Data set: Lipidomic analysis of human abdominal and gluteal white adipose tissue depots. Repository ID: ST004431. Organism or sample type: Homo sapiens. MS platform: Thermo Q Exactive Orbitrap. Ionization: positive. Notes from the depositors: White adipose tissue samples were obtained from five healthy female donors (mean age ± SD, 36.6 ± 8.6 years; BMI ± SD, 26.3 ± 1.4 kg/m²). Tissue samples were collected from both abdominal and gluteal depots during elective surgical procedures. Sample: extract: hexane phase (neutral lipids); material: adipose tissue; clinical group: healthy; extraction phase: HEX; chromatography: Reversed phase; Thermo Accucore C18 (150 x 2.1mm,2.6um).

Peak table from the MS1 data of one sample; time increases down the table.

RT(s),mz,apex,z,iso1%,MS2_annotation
1172,601.519,4.1e6,1,46,C39H70O5 [M+H-H2O]+
1174,846.756,1.8e9,1,58,TG 50:3; C53H96O6 [M+NH4]+
1174,898.786,1.4e9,1,63,TG 54:5; C57H100O6 [M+NH4]+
1174,794.725,4.0e8,1,53,
1174,549.489,6.6e6,1,35,C35H66O5 [M+H-H2O]+
1174,847.826,4.6e6,-,-,
1174,573.489,3.2e6,-,-,
1174,829.729,2.3e6,-,-,C53H97O6+
1174,577.521,1.9e6,-,-,C37H69O4+
1174,881.762,1.9e6,-,-,
1177,903.742,1.9e7,1,58,C57H100O6 [M+Na]+
1177,846.672,1.2e7,-,-,
1177,846.689,9.2e6,-,-,
1177,898.694,8.8e6,1,64,
1177,799.678,5.8e6,1,64,
1177,846.647,4.2e6,-,-,
1177,898.667,3.1e6,-,-,
1177,919.718,2.2e6,-,-,
1177,848.678,1.8e6,-,-,
1180,898.713,6.3e6,1,62,
1182,872.633,2.4e6,-,-,
1185,872.772,1.9e9,1,61,
1185,873.863,7.1e6,1,33,
1185,523.474,3.5e6,1,52,C33H64O5 [M+H-H2O]+
1187,768.709,9.9e7,1,56,
1187,948.802,6.1e7,1,65,
1187,873.686,9.0e6,1,28,
1187,599.505,3.2e6,1,42,
1187,975.814,2.3e6,-,-,
1187,495.442,2.0e6,-,-,C31H60O5 [M+H-H2O]+
1187,773.669,1.9e6,1,61,
1190,877.726,3.7e7,1,67,C55H98O6 [M+Na]+
1190,893.702,5.1e6,1,52,
1190,855.742,3.4e6,1,45,
1193,910.787,8.4e6,1,64,TG 55:6; C58H100O6 [M+NH4]+
1193,806.720,2.1e6,-,-,
1195,922.786,3.5e8,1,65,
1195,945.710,2.1e6,-,-,
1195,943.718,1.6e6,1,61,
1198,927.741,1.0e7,1,61,C59H100O6 [M+Na]+
1201,834.757,4.1e8,1,58,TG 49:2; C52H96O6 [M+NH4]+
1201,886.787,2.7e8,1,61,TG 53:4; C56H100O6 [M+NH4]+
1201,782.725,1.7e7,1,55,TG 45:0; C48H92O6 [M+NH4]+
1201,839.711,1.4e7,1,51,
1201,891.741,7.6e6,1,67,
1201,535.473,1.6e6,-,-,C34H63O4+
1203,855.687,1.8e6,1,47,C52H96KO6+
1206,860.772,6.2e8,1,60,TG 51:3; C54H98O6 [M+NH4]+
1206,896.771,6.6e7,1,62,TG 54:6; C57H98O6 [M+NH4]+
1206,881.700,2.7e6,1,53,
1206,901.726,2.3e6,1,51,
1206,391.285,2.0e6,1,33,
1206,563.504,1.7e6,1,32,C36H68O5 [M+H-H2O]+
1208,808.741,2.2e8,1,54,
1208,950.818,1.4e8,1,67,TG 58:7; C61H104O6 [M+NH4]+
1208,912.803,2.7e7,1,62,TG 55:5; C58H102O6 [M+NH4]+
1208,865.727,2.0e7,1,59,
1208,936.802,8.8e6,1,64,TG 57:7; C60H102O6 [M+NH4]+
1208,813.696,7.9e6,1,62,
1208,976.832,6.7e6,1,61,TG 60:8; C63H106O6 [M+NH4]+
1208,955.774,4.6e6,1,65,
1208,860.841,2.0e6,-,-,
1208,933.715,1.4e6,1,63,
1211,924.802,6.5e8,1,66,TG 56:6; C59H102O6 [M+NH4]+
1211,929.757,2.3e7,1,69,
1211,945.733,3.5e6,1,60,
1211,997.744,1.7e6,1,64,
1214,924.727,2.6e6,-,-,
1216,784.732,2.7e6,-,-,
1219,879.742,4.4e7,1,60,
1219,895.716,4.7e6,1,50,
1219,854.768,1.5e6,1,80,
1221,874.788,2.9e9,1,61,
1221,878.800,2.0e7,-,-,
1221,575.505,1.4e7,1,31,C37H67O4+
1221,875.720,9.9e6,-,-,
1221,875.676,3.5e6,-,-,
1224,603.536,5.9e6,1,38,C39H71O4+
1227,905.756,1.6e7,1,69,
1227,900.729,7.8e6,-,-,
1227,900.683,4.4e6,-,-,
1227,921.727,1.6e6,1,92,
1229,900.802,2.0e9,1,63,
1229,848.881,3.5e6,-,-,
1229,883.771,3.2e6,-,-,
1232,848.772,1.5e9,1,59,TG 50:2; C53H98O6 [M+NH4]+
1232,549.489,8.4e6,1,39,C35H66O5 [M+H-H2O]+
1232,831.743,1.9e6,-,-,
1232,850.694,1.6e6,-,-,
1237,601.520,6.3e6,1,47,C39H70O5 [M+H-H2O]+
1240,874.877,1.7e7,1,66,
1240,874.718,1.2e7,-,-,
1240,875.676,3.7e6,1,36,
1240,875.904,3.5e6,-,-,
1240,875.930,1.9e6,-,-,
1240,873.953,1.6e6,-,-,
1242,874.788,2.9e9,1,61,
1242,577.520,6.7e6,1,50,
1242,822.675,5.1e6,1,60,
1242,857.762,3.4e6,-,-,
